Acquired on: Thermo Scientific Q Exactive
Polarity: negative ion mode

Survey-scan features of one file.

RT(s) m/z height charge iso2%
172 217.003 1.1e6 - -
172 142.020 1.1e6 1 -
172 201.025 4.6e5 1 -
172 104.021 3.4e5 - -
174 132.868 1.9e6 - -
174 223.020 3.4e5 - -
176 254.982 4.4e6 1 4
176 112.986 1.3e6 1 -
177 164.072 1.1e7 1 -
177 203.083 2.2e6 1 -
177 281.099 9.3e5 1 -
177 147.045 4.2e5 1 -
178 119.035 6.8e5 1 -
178 208.985 3.6e5 - -
179 134.866 3.6e5 - -
179 125.899 5.1e5 - -
180 79.957 5.6e5 - -
181 160.061 1.1e6 1 -
181 271.004 5.5e5 - -
181 130.051 7.1e5 1 -
181 124.052 3.6e5 - -
181 143.071 3.5e5 - -
183 121.030 3.5e6 1 -
183 128.035 3.2e6 1 -
183 115.040 1.0e6 - -
183 187.072 9.7e5 1 24
183 146.046 6.3e5 - -
183 187.097 4.6e5 1 -
183 135.030 4.4e5 - -
183 216.099 4.2e5 - -
183 362.106 4.0e5 1 11
183 231.099 4.0e5 1 -
183 337.044 3.6e5 1 -
183 124.007 3.9e7 1 5
183 237.091 1.4e7 1 5
183 165.019 3.0e6 1 5
183 159.030 1.2e6 1 -
183 79.957 9.2e5 - -
183 125.011 8.3e5 - -
183 159.066 7.1e5 1 -
183 305.045 5.5e5 1 -
183 85.029 4.5e5 - -
183 173.082 4.5e5 1 -
183 249.022 4.1e5 - -
183 187.061 3.7e5 - -
184 224.023 6.1e6 1 4
184 129.019 1.8e6 1 -
184 205.072 8.9e5 1 -
185 145.014 2.5e7 1 1
185 101.024 5.8e6 1 1
185 152.986 1.5e6 1 4
185 71.014 4.1e5 - -
185 122.976 4.1e5 - -
185 119.976 1.7e6 1 5
185 253.086 5.8e5 1 -
187 115.004 2.8e6 1 -
187 245.043 1.0e6 1 -
187 175.061 3.4e5 - -
188 134.895 7.6e5 - -
188 348.087 5.9e5 1 5
189 161.046 1.2e6 - -
189 94.981 9.7e5 - -
189 130.135 5.1e5 - -
192 130.087 4.4e7 1 -
192 157.123 3.5e5 - -
193 155.002 2.4e6 - -
194 255.233 1.6e6 1 -
195 130.040 5.7e5 1 -
195 131.035 6.7e5 1 -
195 212.090 5.5e5 - -
196 283.264 8.7e5 1 -
196 311.169 5.0e5 1 -
196 130.039 4.6e5 - -
196 325.184 4.0e5 - -
197 73.029 5.8e5 - -
199 130.040 5.1e5 - -
200 126.905 6.9e5 - -
200 128.072 3.5e5 - -
201 130.039 4.4e5 - -
204 130.040 5.0e5 - -
208 130.135 5.1e5 - -
209 130.040 4.6e5 - -
210 148.044 1.8e6 - -
212 116.929 5.7e5 - -
213 130.135 4.0e5 - -
213 160.935 5.2e5 - -
216 130.135 3.8e5 - -
229 79.957 9.4e5 - -
232 124.007 4.7e7 1 5
232 125.011 1.0e6 - -
232 249.022 7.1e5 - -
232 125.007 3.8e5 - -
233 79.957 1.1e6 - -
233 271.004 9.4e5 1 -
233 206.010 5.1e5 1 -
233 180.067 3.1e6 1 -
235 122.976 4.8e5 - -
240 124.052 3.6e5 - -
256 225.015 5.6e5 - -
259 104.021 5.0e5 - -
260 105.017 1.0e6 - -
265 116.072 2.6e7 1 -
265 117.075 1.4e6 - -
265 126.905 6.6e5 - -
265 123.963 4.7e5 - -
265 179.038 4.3e5 1 -
265 208.985 4.1e5 - -
266 79.957 9.6e5 - -
266 119.976 3.3e6 1 5
266 119.017 7.9e5 1 4
266 124.051 5.0e5 - -
266 134.866 3.9e5 - -
268 116.032 3.6e5 - -
269 123.963 4.5e5 - -
269 146.908 3.7e5 - -
270 146.966 1.4e6 - -
275 126.905 4.3e5 - -
279 126.905 4.3e5 - -
284 237.091 6.6e5 - -
285 126.905 4.3e5 - -
288 126.905 4.2e5 - -
291 180.924 5.3e5 - -
292 123.049 7.1e5 - -
296 126.905 4.1e5 - -
303 126.905 4.9e5 - -
305 182.988 6.3e5 - -
306 155.874 5.7e5 - -
307 136.052 3.4e5 - -
308 74.024 1.4e6 - -
309 140.963 3.7e5 - -
309 103.004 3.5e5 - -
310 185.076 8.6e6 1 1
310 248.072 6.5e6 - -
310 379.145 3.3e6 - -
310 245.097 2.9e6 1 2
310 92.034 2.3e6 - -
310 118.041 1.5e6 - -
310 167.066 1.0e6 - -
310 123.049 9.4e5 - -
310 149.055 8.0e5 - -
310 378.149 7.5e5 - -
310 184.073 3.7e5 - -
310 221.053 5.5e6 - -
310 123.902 4.9e6 - -
310 125.900 3.6e6 1 20
310 134.866 3.2e6 - -
310 132.868 3.1e6 - -
310 223.050 1.8e6 - -
310 105.038 8.9e5 - -
310 136.863 8.0e5 - -
311 116.973 5.3e5 - -
312 128.035 3.4e5 - -
315 105.990 1.8e6 - -
315 86.000 1.6e6 - -
320 141.070 3.9e5 - -
323 140.963 4.0e5 - -
325 141.070 3.8e5 - -
326 201.025 1.0e6 - -
326 223.020 6.0e5 1 -
328 141.071 3.5e5 - -
329 217.003 2.7e6 - -
329 188.056 4.0e5 - -
329 140.963 3.8e5 - -
329 117.019 1.5e6 - -
329 119.035 5.3e5 - -
331 281.108 3.0e6 1 -
331 126.905 9.1e5 - -
331 251.097 4.3e5 - -
332 263.097 1.3e7 1 4
332 147.068 2.8e6 1 -
332 233.087 1.5e6 1 -
332 147.947 1.0e6 1 55
332 179.038 4.0e5 - -
333 156.927 3.2e6 1 11
334 132.946 6.4e5 - -
334 142.975 1.8e6 1 -
334 143.970 6.4e5 - -
335 156.991 3.7e8 1 7
335 254.968 1.9e7 1 14
335 646.876 1.4e6 1 39
335 352.945 2.7e7 1 23
335 450.922 1.2e7 1 27
335 548.898 3.8e6 1 33
336 434.948 1.5e6 1 25
336 408.911 9.4e5 1 22
336 532.925 6.1e5 1 35
336 744.853 4.7e5 1 -
336 506.888 4.0e5 1 39
336 338.969 4.0e5 - -
336 356.941 3.7e5 - -
336 336.971 2.7e6 - -
336 115.040 7.9e5 - -
336 310.934 7.6e5 - -
337 116.072 6.5e5 - -
338 157.054 3.4e6 - -
340 147.068 3.5e5 - -
341 216.028 8.3e5 1 6
341 155.072 3.9e5 - -
341 113.061 3.7e5 - -
342 147.947 1.3e6 - -
